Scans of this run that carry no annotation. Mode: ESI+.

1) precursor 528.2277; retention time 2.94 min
large, above 10% of base peak: [99.0417 / 118.0314 / 119.0851 / 122.0283 / 127.0411 / 146.0268 / 164.0392 / 165.0926 / 183.1016 / 184.1060 / 215.0738 / 300.1264 / 328.1220]
small, below 10%: [85.0275 / 101.0102 / 109.0282 / 123.0420 / 137.0962 / 142.0337 / 147.0811 / 199.0792 / 223.0818]

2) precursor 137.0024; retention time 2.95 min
large, above 10% of base peak: [77.9889 / 86.0040 / 86.9925 / 95.0085 / 95.9984 / 97.0069 / 104.0141 / 116.0050]
small, below 10%: [69.9891 / 71.0014 / 76.9962 / 78.0115 / 82.0023 / 86.9717 / 87.9177 / 98.9833 / 99.0068 / 101.0009 / 101.9357 / 105.0085 / 107.9892 / 109.9901]

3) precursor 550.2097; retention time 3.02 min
large, above 10% of base peak: [235.1705 / 287.1241 / 317.1372 / 368.1154 / 550.2108]
small, below 10%: [105.0715 / 205.0856 / 217.1583 / 255.1333 / 257.0806 / 280.1023 / 281.0871 / 288.1364 / 300.1588 / 301.1432 / 302.1412 / 305.1114 / 323.1217 / 326.1158 / 350.1097 / 369.1173 / 393.7309]

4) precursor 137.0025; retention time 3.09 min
large, above 10% of base peak: [77.9859 / 86.0065 / 86.9923 / 95.0095 / 95.9985 / 103.9990 / 104.0149 / 116.0041]
small, below 10%: [79.0209 / 80.0103 / 89.0633 / 91.0537 / 95.9765 / 96.0935 / 97.0021 / 97.9952 / 99.8535 / 108.0102 / 108.9618 / 113.0064 / 117.0040 / 118.9484]

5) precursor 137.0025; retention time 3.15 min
large, above 10% of base peak: [77.9878 / 86.0023 / 86.9933 / 95.0093 / 95.9984 / 104.0144 / 116.0089]
small, below 10%: [74.9737 / 87.0966 / 87.9285 / 87.9965 / 88.9900 / 94.9180 / 94.9870 / 95.9640 / 99.0068 / 102.9503 / 103.9918 / 105.0072 / 108.0102 / 118.9483 / 125.0093]

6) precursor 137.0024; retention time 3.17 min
large, above 10% of base peak: [77.9869 / 86.0034 / 86.9941 / 95.0095 / 95.9994 / 104.0155 / 116.0070 / 125.0136]
small, below 10%: [71.0066 / 76.9981 / 78.9913 / 79.0113 / 87.9906 / 97.0057 / 99.0032 / 102.9529 / 107.9899 / 109.0066 / 116.9650 / 118.0024 / 118.9483 / 118.9939]

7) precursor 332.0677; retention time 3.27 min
large, above 10% of base peak: [79.0207 / 91.0531 / 107.0479 / 126.9696 / 134.9805 / 135.0430 / 141.0712 / 153.0191 / 197.0611 / 210.0285 / 212.0469 / 217.0343 / 228.0563 / 239.0819 / 247.0288 / 249.0513 / 271.0314 / 274.0157 / 289.0414 / 302.0641 / 307.0535 / 308.0588]

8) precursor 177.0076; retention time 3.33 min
large, above 10% of base peak: [86.0036 / 86.9986 / 95.0091 / 96.0054 / 104.0146 / 105.0134 / 116.0060 / 117.0042 / 125.0103 / 147.0069]
small, below 10%: [69.9903 / 76.9983 / 77.9900 / 87.9978 / 97.0028 / 97.9958 / 106.0077 / 107.0012 / 108.9954 / 118.0001 / 126.0098 / 146.0070]

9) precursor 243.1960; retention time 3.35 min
large, above 10% of base peak: [81.0529 / 83.0802 / 84.9585 / 88.9064 / 95.0078 / 95.0902 / 97.0067 / 109.1021 / 142.0075 / 153.0388 / 153.0704 / 156.0035 / 165.0413 / 180.9834 / 181.0645 / 183.0690 / 189.1637 / 200.0504 / 201.0975 / 209.0601 / 210.0703 / 225.0886]

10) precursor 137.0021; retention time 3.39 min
large, above 10% of base peak: [70.9582 / 77.9864 / 78.9970 / 86.0023 / 86.9926 / 95.0082 / 95.9994 / 97.0022 / 104.0156 / 105.0163 / 116.0062]
small, below 10%: [79.0209 / 86.9618 / 87.9301 / 96.0931 / 99.0034 / 125.0165 / 134.9586]

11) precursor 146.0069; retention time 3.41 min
large, above 10% of base peak: [70.9566 / 71.9309 / 77.9875 / 86.0022 / 86.9915 / 90.9473 / 95.0079 / 97.9966 / 107.9669 / 108.9643 / 115.0535 / 116.9024 / 125.0125 / 126.9731 / 134.9215 / 135.9237 / 136.9198]
small, below 10%: [104.0122]

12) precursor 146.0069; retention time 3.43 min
large, above 10% of base peak: [77.9856 / 86.0033 / 86.9932 / 90.9483 / 95.0081 / 95.9991 / 104.0176 / 106.9765 / 108.9582 / 116.9089 / 136.9144]
small, below 10%: [71.9564 / 77.0001 / 86.0723 / 87.9893 / 94.9084 / 98.9624 / 99.0048 / 116.0035 / 116.0154 / 125.0085 / 134.9196]

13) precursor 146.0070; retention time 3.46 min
large, above 10% of base peak: [70.9598 / 72.9352 / 79.0139 / 86.0025 / 86.1234 / 86.9939 / 87.9090 / 90.9060 / 90.9482 / 94.9831 / 94.9947 / 95.0090 / 95.0703 / 95.9783 / 95.9998 / 104.0133 / 108.9575 / 116.0060 / 123.9935 / 124.9891 / 125.0109 / 136.9177]

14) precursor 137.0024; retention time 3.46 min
large, above 10% of base peak: [77.9874 / 86.0039 / 86.9929 / 87.9982 / 95.0097 / 95.9990 / 97.0032 / 104.0142 / 116.0052]
small, below 10%: [76.9974 / 87.0984 / 87.9258 / 88.9923 / 95.8708 / 96.0984 / 99.0066 / 102.9524 / 104.9961 / 105.0106 / 107.9900 / 118.9483 / 125.0051]

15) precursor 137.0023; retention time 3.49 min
large, above 10% of base peak: [77.9881 / 86.0033 / 86.9921 / 87.9988 / 95.0093 / 95.9988 / 97.0028 / 104.0132]
small, below 10%: [71.0072 / 76.9990 / 78.9928 / 85.9715 / 87.9284 / 97.9234 / 102.0091 / 105.0049 / 109.9876 / 113.0202 / 116.0070 / 116.9957 / 117.9934 / 125.0098]

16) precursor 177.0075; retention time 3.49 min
large, above 10% of base peak: [76.9986 / 86.0036 / 86.9960 / 95.0087 / 96.0047 / 104.0143 / 105.0135 / 116.0059 / 117.0038 / 118.0006 / 125.0114 / 147.0062]
small, below 10%: [77.9877 / 78.9887 / 79.0210 / 87.9930 / 91.0547 / 97.0042 / 106.0110 / 108.9947 / 120.9652 / 126.0131]

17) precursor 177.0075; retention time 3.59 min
large, above 10% of base peak: [76.9983 / 86.0029 / 86.9959 / 95.0091 / 96.0056 / 104.0151 / 116.0063 / 117.0021 / 125.0097 / 147.0028]
small, below 10%: [77.9888 / 87.9968 / 97.0044 / 97.9978 / 99.9927 / 105.0129 / 108.0030 / 108.9956 / 118.0009 / 126.0092 / 138.9984 / 146.0099]

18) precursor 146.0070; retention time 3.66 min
large, above 10% of base peak: [70.9557 / 72.9296 / 77.9871 / 86.0026 / 86.9975 / 87.9983 / 88.9696 / 90.9496 / 95.0082 / 96.0010 / 102.9502 / 104.0143 / 108.9579 / 108.9886 / 116.9085 / 117.9630 / 124.9342 / 134.9199 / 136.9167]
small, below 10%: [87.9043 / 103.9239 / 121.9126]

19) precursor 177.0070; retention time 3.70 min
large, above 10% of base peak: [86.0032 / 86.9949 / 95.0093 / 96.0051 / 104.0155 / 105.0149 / 116.0051 / 117.0031 / 117.9980 / 125.0113 / 138.0003 / 146.0068]
small, below 10%: [77.9887 / 78.9926 / 91.0541 / 97.0047 / 102.9555 / 106.0127 / 108.9952 / 109.9873 / 126.0096 / 147.0067]

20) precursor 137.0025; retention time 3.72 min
large, above 10% of base peak: [71.0063 / 77.9864 / 79.0204 / 86.0021 / 86.9913 / 95.0098 / 95.9986 / 97.0014 / 104.0136 / 116.0083 / 125.0123]
small, below 10%: [72.9370 / 76.9945 / 87.9919 / 89.9627 / 99.0066 / 102.0004 / 102.9545 / 103.9913 / 107.0006 / 109.9900 / 110.0158]

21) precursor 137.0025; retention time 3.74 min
large, above 10% of base peak: [77.9878 / 86.0027 / 86.9919 / 87.9289 / 95.0093 / 95.9991 / 104.0139]
small, below 10%: [76.9980 / 83.0099 / 86.9680 / 87.9930 / 91.8893 / 93.1075 / 95.0528 / 95.0745 / 97.0059 / 100.0014 / 116.0047 / 116.1425 / 120.9735]

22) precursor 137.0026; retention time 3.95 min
large, above 10% of base peak: [71.0091 / 76.9976 / 77.9728 / 77.9862 / 86.0011 / 86.9944 / 87.9946 / 95.0089 / 95.9996 / 97.0023 / 104.0145 / 116.0052]
small, below 10%: [77.9514 / 78.0547 / 87.0216 / 88.9957 / 89.1185 / 94.9806 / 96.1318 / 125.0146 / 125.9972 / 129.0069]

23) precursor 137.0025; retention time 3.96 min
large, above 10% of base peak: [76.9968 / 77.9873 / 86.0034 / 86.9934 / 95.0088 / 95.9993 / 104.0143]
small, below 10%: [70.9747 / 74.9761 / 79.0238 / 84.9595 / 87.9282 / 87.9967 / 88.0408 / 90.8908 / 100.0033 / 108.0098 / 134.9762]

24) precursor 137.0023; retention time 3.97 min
large, above 10% of base peak: [77.9869 / 86.0046 / 86.9931 / 95.0094 / 96.0005 / 104.0151 / 116.0070]
small, below 10%: [74.9756 / 80.9982 / 86.9575 / 87.9278 / 88.9914 / 90.9787 / 97.0013 / 97.9227 / 98.8553 / 106.0109 / 107.9910 / 118.9475 / 118.9917 / 125.0103]

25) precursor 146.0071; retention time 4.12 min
large, above 10% of base peak: [70.9554 / 77.9883 / 86.0045 / 95.0087 / 95.9989 / 99.9723 / 100.9415 / 104.0150 / 105.0139 / 116.0078 / 117.9125 / 122.9897 / 123.9445 / 134.9207]
small, below 10%: [86.9847 / 107.9490 / 108.9583]

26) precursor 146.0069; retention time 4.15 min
large, above 10% of base peak: [70.9562 / 71.9298 / 72.9355 / 86.9899 / 89.9378 / 95.0086 / 99.0074 / 104.0108 / 114.9875 / 116.0089 / 116.9078 / 125.9623 / 134.9228]
small, below 10%: [127.0173]

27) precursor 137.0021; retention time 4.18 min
large, above 10% of base peak: [77.9050 / 77.9858 / 85.9869 / 86.0032 / 86.9930 / 87.9274 / 95.0090 / 96.0001 / 96.9992 / 104.0141 / 116.0054]
small, below 10%: [102.9699 / 118.0610 / 125.1303]

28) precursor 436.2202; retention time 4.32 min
large, above 10% of base peak: [74.0058 / 116.0167 / 120.9941 / 162.0234 / 163.0263 / 180.0138 / 222.0260 / 394.2103]
small, below 10%: [88.0223 / 92.0160 / 107.9938 / 118.9614 / 120.0110 / 120.9614 / 152.9616 / 167.0064 / 172.9124 / 197.0802 / 204.0152 / 228.0020 / 361.1920 / 372.2106]

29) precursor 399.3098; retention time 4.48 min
large, above 10% of base peak: [399.3102]
small, below 10%: [98.9847 / 144.9510 / 152.9541 / 154.0651 / 157.0199 / 193.0255 / 242.8893 / 243.9866 / 245.9273 / 251.8865 / 274.8996 / 339.0642 / 342.0821]

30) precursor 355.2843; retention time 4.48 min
large, above 10% of base peak: [355.2834]
small, below 10%: [80.9442 / 93.0321 / 100.0609 / 117.0642 / 132.9257 / 137.9243 / 138.9144 / 149.9480 / 174.9034 / 188.8357 / 214.8759 / 272.8744 / 277.8737 / 281.2999 / 294.8402 / 296.8957 / 303.2429 / 309.2537 / 332.3002]

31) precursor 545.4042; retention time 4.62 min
large, above 10% of base peak: [545.4061]
small, below 10%: [99.0426 / 107.0874 / 119.0842 / 121.0704 / 123.1195 / 144.9955 / 159.1220 / 181.9819 / 263.1329 / 286.2612 / 307.9380 / 325.2451 / 349.1820 / 388.9644 / 472.1334 / 504.6921 / 526.4047 / 528.4437 / 528.4842 / 529.4886 / 533.9296]

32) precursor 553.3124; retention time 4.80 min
large, above 10% of base peak: [251.0482 / 307.1090 / 363.1736 / 364.1710 / 419.2361 / 420.2393 / 475.3003]
small, below 10%: [73.0453 / 79.0207 / 147.1192 / 223.0614 / 225.0427 / 250.9865 / 252.0497 / 269.0543 / 299.0693 / 301.0612 / 308.1163 / 355.0664 / 365.1743 / 381.1831 / 476.3051]

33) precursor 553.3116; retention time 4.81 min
large, above 10% of base peak: [251.0474 / 252.0499 / 307.1104 / 363.1750 / 364.1740 / 419.2353 / 420.2365 / 475.3019]
small, below 10%: [79.0219 / 91.0513 / 147.1156 / 175.0213 / 185.0556 / 187.1841 / 223.0609 / 225.0458 / 243.0612 / 299.0684 / 308.1104 / 355.0690 / 371.1011 / 476.3050]

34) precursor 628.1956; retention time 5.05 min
large, above 10% of base peak: [73.0458 / 91.0576 / 167.0563 / 223.0641 / 225.0429 / 226.0422 / 281.0503 / 283.0325 / 285.0086 / 286.0106 / 297.0834 / 299.0627 / 300.0639 / 303.0235 / 355.0716 / 356.0718 / 357.0661 / 359.0285 / 371.1020 / 372.0990 / 373.0891 / 429.0884]

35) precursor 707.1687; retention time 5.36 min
large, above 10% of base peak: [707.1732]
small, below 10%: [73.0457 / 93.0547 / 167.0560 / 170.0526 / 223.0615 / 225.0469 / 226.0381 / 227.0353 / 283.0282 / 288.0031 / 299.0755 / 301.0561 / 303.0596 / 357.0711 / 358.0665 / 359.0642 / 362.0184 / 372.1061 / 374.1103 / 375.1026 / 431.0917]

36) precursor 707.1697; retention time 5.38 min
large, above 10% of base peak: [707.1699]
small, below 10%: [91.0466 / 139.0168 / 217.0891 / 224.0594 / 229.0217 / 284.1168 / 284.7872 / 291.1712 / 299.0541 / 328.9872 / 337.9504 / 358.0706 / 360.0322 / 371.0947 / 371.1710 / 375.1057 / 381.2949 / 393.0435 / 402.8224 / 448.1246 / 516.7194]

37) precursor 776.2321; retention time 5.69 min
large, above 10% of base peak: [73.0456 / 91.0575 / 149.0458 / 167.0545 / 223.0651 / 225.0434 / 281.0544 / 285.0102 / 297.0843 / 299.0617 / 300.0640 / 355.0694 / 356.0721 / 359.0288 / 360.0281 / 371.1012 / 372.1021 / 429.0932 / 445.1200]
small, below 10%: [224.0643 / 226.0457 / 341.0216]

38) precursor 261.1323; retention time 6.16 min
large, above 10% of base peak: [154.9478 / 156.9686 / 161.0957 / 261.1334]
small, below 10%: [79.0133 / 92.9470 / 105.0731 / 110.9564 / 117.0689 / 122.9151 / 123.0692 / 126.8863 / 128.0667 / 133.1039 / 148.0922 / 155.9865 / 170.9972 / 176.0033 / 190.9818 / 194.0119 / 203.0518 / 233.9019]

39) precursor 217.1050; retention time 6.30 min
large, above 10% of base peak: [84.0806 / 217.1048]
small, below 10%: [80.9466 / 90.9753 / 148.9691 / 159.1175]

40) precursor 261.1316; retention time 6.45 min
large, above 10% of base peak: [154.9654 / 170.9967 / 261.1316]
small, below 10%: [92.9519 / 110.9582 / 118.0877 / 122.0570 / 128.0625 / 142.9451 / 147.0829 / 152.9528 / 153.9573 / 156.9735 / 173.9394 / 182.9652 / 189.0871 / 193.8872 / 210.8796 / 215.8868 / 233.8986 / 234.1801 / 252.8882]

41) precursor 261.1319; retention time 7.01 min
large, above 10% of base peak: [170.9968 / 261.1315]
small, below 10%: [74.9282 / 116.9695 / 119.0837 / 120.9768 / 122.0592 / 123.0518 / 131.0461 / 146.0709 / 160.1131 / 180.9358 / 183.1133 / 194.0090 / 194.0790 / 196.0045 / 204.1033 / 217.0646 / 220.1711 / 238.8798 / 246.9029 / 251.9122]

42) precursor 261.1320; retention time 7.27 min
large, above 10% of base peak: [170.9949 / 261.1303]
small, below 10%: [76.9347 / 91.0568 / 95.0626 / 102.9170 / 107.0511 / 123.0435 / 131.0479 / 133.0656 / 138.0629 / 139.9609 / 150.0887 / 163.9766 / 166.9432 / 189.0936 / 189.1244 / 192.8972 / 193.0353 / 238.0096 / 243.9129 / 251.9047]

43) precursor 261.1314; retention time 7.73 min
large, above 10% of base peak: [261.1328]
small, below 10%: [82.0641 / 110.9619 / 123.0433 / 123.0803 / 131.0511 / 134.0701 / 135.0822 / 138.1053 / 144.1653 / 145.0637 / 148.0765 / 154.9490 / 161.0988 / 165.0880 / 177.0925 / 180.0633 / 188.0819 / 189.0897 / 217.1621 / 220.1726 / 242.9874]

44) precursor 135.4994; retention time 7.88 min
large, above 10% of base peak: [70.8930 / 72.9367 / 77.9871 / 78.9960 / 86.9922 / 87.9083 / 90.9452 / 95.0070 / 95.9981 / 97.9962 / 100.9433 / 104.0181 / 106.9741 / 108.9569 / 118.9426 / 120.9387 / 130.9227 / 133.9120]
small, below 10%: [94.8992]

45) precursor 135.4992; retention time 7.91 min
large, above 10% of base peak: [72.9347 / 77.9893 / 86.0004 / 86.9920 / 88.9675 / 90.9479 / 95.0091 / 95.9976 / 97.0037 / 104.0125 / 108.9579 / 132.9292]
small, below 10%: [70.9601 / 71.0069 / 71.9297 / 91.9471 / 100.9419 / 118.9055 / 120.9419 / 120.9532 / 126.9674 / 130.9666]

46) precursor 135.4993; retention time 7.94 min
large, above 10% of base peak: [70.9598 / 72.9366 / 77.9892 / 86.9920 / 87.9301 / 88.9692 / 90.9479 / 95.0090 / 95.9995 / 97.0014 / 104.0138 / 106.9782 / 108.9572 / 119.0177]
small, below 10%: [78.0879 / 90.9326 / 98.9675 / 100.9433 / 102.9266 / 116.9189 / 120.9436 / 120.9690]

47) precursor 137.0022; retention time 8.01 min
large, above 10% of base peak: [77.9870 / 86.0026 / 86.9928 / 87.9962 / 95.0089 / 95.9988 / 104.0143 / 116.0069]
small, below 10%: [76.9969 / 78.0133 / 79.0210 / 80.0108 / 87.9291 / 90.9483 / 97.0029 / 100.9836 / 107.0021 / 107.9913 / 108.0130 / 116.9942 / 118.9926 / 125.0103]

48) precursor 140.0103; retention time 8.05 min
large, above 10% of base peak: [76.9650 / 78.9967 / 80.9909 / 88.9937 / 90.9788 / 97.0083 / 99.0026 / 101.0003 / 101.9922 / 108.9690 / 117.0138 / 124.9643]
small, below 10%: [96.0128 / 98.9798 / 104.9588 / 106.0108 / 110.0102 / 115.0147 / 118.9919 / 125.0093 / 125.9715 / 137.1799]

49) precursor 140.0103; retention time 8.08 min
large, above 10% of base peak: [78.9960 / 80.9914 / 97.0081 / 99.0033 / 110.0098 / 124.9663 / 125.9683]
small, below 10%: [88.9911 / 90.9965 / 92.9738 / 96.9806 / 98.9752 / 106.9629 / 110.9478 / 110.9860 / 117.0131 / 118.9981 / 122.0208 / 124.9995 / 126.9797 / 127.9521 / 134.9810]

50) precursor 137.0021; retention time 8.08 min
large, above 10% of base peak: [77.9873 / 86.0026 / 86.9921 / 95.0090 / 95.9981 / 104.0146 / 116.0079]
small, below 10%: [69.9833 / 70.9401 / 71.9279 / 78.9935 / 87.9287 / 87.9936 / 89.0002 / 97.0006 / 99.0028 / 102.9525 / 107.0012 / 107.9907 / 108.0122 / 108.9575 / 125.0064]

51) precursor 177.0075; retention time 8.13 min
large, above 10% of base peak: [76.9980 / 86.0027 / 86.9960 / 95.0091 / 96.0056 / 104.0150 / 105.0110 / 116.0048 / 117.0043 / 118.0005]
small, below 10%: [77.9911 / 87.9976 / 97.0047 / 108.0025 / 108.9939 / 110.9918 / 125.0114 / 126.0095 / 146.0080 / 147.0062 / 159.0076 / 174.9870]

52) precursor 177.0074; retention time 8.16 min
large, above 10% of base peak: [86.0027 / 86.9943 / 95.0095 / 96.0070 / 97.0030 / 104.0142 / 105.0110 / 116.0053 / 117.0015 / 118.0007 / 146.0079 / 147.0065]
small, below 10%: [76.9968 / 77.9903 / 78.9920 / 87.9974 / 106.0107 / 107.0001 / 108.9960 / 125.0126 / 126.0064 / 174.9870]

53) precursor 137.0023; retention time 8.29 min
large, above 10% of base peak: [76.9981 / 77.9876 / 86.0023 / 86.9918 / 95.0094 / 95.9995 / 96.9995 / 104.0140 / 116.0061 / 125.0106]
small, below 10%: [69.9869 / 70.9592 / 74.9620 / 78.0125 / 87.9244 / 87.9586 / 100.0084 / 108.0037 / 115.0143 / 118.9479 / 120.9671 / 120.9870]

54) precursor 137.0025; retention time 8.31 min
large, above 10% of base peak: [77.9875 / 86.0031 / 86.9925 / 95.0099 / 95.9991 / 96.9989 / 104.0143 / 116.0068]
small, below 10%: [73.9403 / 77.0018 / 86.9718 / 87.9294 / 89.0154 / 95.0590 / 95.9040 / 100.9883 / 102.9493 / 103.9931 / 105.0130 / 107.9912 / 109.9860 / 116.9974]

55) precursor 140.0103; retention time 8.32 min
large, above 10% of base peak: [78.9969 / 80.9919 / 88.9937 / 90.9886 / 91.9491 / 97.0078 / 99.0020 / 101.9916 / 111.0111 / 117.0099 / 124.9618 / 125.0014 / 125.9678 / 126.9807]
small, below 10%: [80.9388 / 89.9907 / 98.0130 / 105.9682 / 108.9706 / 110.9842 / 116.9874 / 123.9770]

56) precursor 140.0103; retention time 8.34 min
large, above 10% of base peak: [78.9968 / 79.0205 / 85.0870 / 95.9971 / 97.0061 / 99.0028 / 101.9891 / 108.9876 / 117.0103 / 120.9808 / 122.9688 / 124.9643 / 126.9815]
small, below 10%: [76.0274 / 80.9774 / 80.9920 / 84.9526 / 92.9881 / 104.9595 / 107.9428 / 118.0155 / 127.9901]

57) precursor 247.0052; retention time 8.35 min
large, above 10% of base peak: [125.0011 / 125.9725 / 140.9963 / 143.0121 / 143.9853 / 153.8947 / 159.0073 / 168.9176 / 168.9914 / 171.9053 / 186.9292 / 187.0022 / 189.9145]
small, below 10%: [90.9020 / 97.0087 / 99.0021 / 108.9206 / 109.9810 / 126.9287 / 157.0110 / 168.9571 / 204.9423]

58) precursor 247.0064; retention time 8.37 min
large, above 10% of base peak: [125.0010 / 125.9731 / 140.9956 / 143.0116 / 143.9828 / 153.8941 / 159.0077 / 168.9167 / 168.9934 / 171.9050 / 186.9276 / 187.0018]
small, below 10%: [80.9942 / 90.9045 / 98.9980 / 123.0053 / 126.9216 / 127.9888 / 157.0116 / 158.9305 / 189.9113 / 204.9421]

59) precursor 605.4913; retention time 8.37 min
large, above 10% of base peak: [137.9246 / 152.9474 / 155.9363 / 170.9582 / 173.9449 / 247.9311 / 545.4880 / 545.9907 / 546.4962 / 575.4934 / 575.9883]
small, below 10%: [95.0086 / 123.9910 / 154.9661 / 188.9695 / 238.9604 / 245.9385 / 246.9223 / 536.4849 / 565.9070 / 565.9566 / 566.4879]

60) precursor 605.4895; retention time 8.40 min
large, above 10% of base peak: [152.9469 / 155.9339 / 170.9591 / 171.9583 / 188.9672 / 489.4857 / 536.4825 / 545.4921 / 546.4843 / 565.9569 / 566.4797 / 575.4951]
small, below 10%: [95.0148 / 137.9166 / 168.9637 / 245.9502 / 321.9370 / 527.4912 / 545.9943 / 566.9703 / 576.0200 / 576.9901]

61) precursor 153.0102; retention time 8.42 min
large, above 10% of base peak: [78.9955 / 90.9795 / 97.0074 / 101.0142 / 104.9960 / 108.9591 / 109.0105 / 110.0178 / 123.0097 / 140.9797]
small, below 10%: [72.9372 / 79.0202 / 87.9059 / 88.9919 / 105.9670 / 118.0095 / 122.9674 / 124.9898 / 141.9893 / 142.0173 / 142.9959 / 150.9628]

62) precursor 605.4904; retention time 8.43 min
large, above 10% of base peak: [152.9463 / 154.9487 / 155.9374 / 170.9578 / 173.9472 / 188.9643 / 247.9327 / 489.4717 / 536.4838 / 545.4908 / 545.9868 / 546.4860 / 565.9700 / 575.4954]
small, below 10%: [137.9195 / 168.9615 / 172.9492 / 321.9280 / 526.5052 / 544.4887 / 544.9967 / 547.4824]

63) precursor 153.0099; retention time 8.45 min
large, above 10% of base peak: [72.9372 / 78.9962 / 87.9067 / 88.9659 / 90.9470 / 90.9812 / 97.0074 / 100.9434 / 101.0128 / 104.9952 / 106.9747 / 108.9898 / 109.0107 / 110.0240 / 118.0170 / 120.0276 / 123.0082 / 138.9988 / 140.9778 / 141.0166 / 141.9876 / 142.9967]

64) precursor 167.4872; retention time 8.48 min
large, above 10% of base peak: [72.9368 / 90.9475 / 92.9926 / 96.0210 / 97.0067 / 100.0022 / 100.9962 / 101.9986 / 102.9702 / 108.0171 / 108.9599 / 109.0067 / 111.0026 / 123.9907 / 134.9185 / 134.9561 / 138.0216 / 138.9523 / 138.9935 / 139.9984 / 152.9689 / 155.0212]

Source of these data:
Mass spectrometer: Maxis II HD Bruker q-TOF
Preparation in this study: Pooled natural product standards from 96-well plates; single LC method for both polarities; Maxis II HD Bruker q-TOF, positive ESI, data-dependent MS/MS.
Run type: standard
Project: NIH NPAC ACONN Natural Products 2179 Standards analyzed by untargeted LC-MS/MS in positive ion mode part 2
MassIVE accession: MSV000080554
